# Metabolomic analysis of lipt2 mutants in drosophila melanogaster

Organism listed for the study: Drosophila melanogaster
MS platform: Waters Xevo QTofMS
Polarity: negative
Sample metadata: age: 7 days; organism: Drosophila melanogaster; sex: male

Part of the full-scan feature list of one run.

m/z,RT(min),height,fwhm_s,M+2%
712.539,16.14,1.3e1,3,-
105.022,16.14,6.1e0,3,-
277.216,16.16,1.1e1,5,-
929.712,16.16,3.0e0,4,-
98.942,16.17,1.1e1,15,-
113.180,16.17,5.1e0,6,-
200.856,16.18,1.1e1,5,-
146.968,16.18,4.1e0,3,-
167.000,16.19,5.0e0,6,-
337.236,16.20,8.1e0,7,-
510.966,16.20,3.0e0,5,-
307.014,16.21,1.3e1,7,-
84.993,16.21,6.6e0,4,-
309.021,16.21,6.1e0,4,-
116.921,16.21,3.0e0,6,-
391.289,16.23,5.1e0,6,-
788.581,16.23,4.1e0,4,-
94.984,16.24,3.0e0,6,-
725.555,16.25,1.3e1,11,-
60.020,16.25,6.3e0,11,-
403.272,16.26,6.4e0,4,-
351.245,16.27,1.1e1,8,-
115.076,16.27,8.5e0,8,-
126.940,16.27,7.5e0,5,-
129.001,16.27,6.3e0,6,-
84.940,16.27,5.1e0,2,-
102.932,16.28,1.1e1,8,-
104.953,16.28,5.1e0,10,-
129.975,16.30,1.1e1,7,-
438.937,16.30,8.1e0,6,-
253.218,16.30,7.1e0,8,-
451.354,16.31,1.2e1,10,-
711.580,16.31,9.1e0,5,-
179.056,16.31,5.1e0,8,-
221.009,16.31,5.1e0,4,-
302.966,16.32,1.2e1,5,-
365.256,16.32,6.1e0,5,-
145.084,16.32,4.1e0,4,-
116.031,16.32,4.1e0,8,-
642.917,16.32,3.0e0,6,-
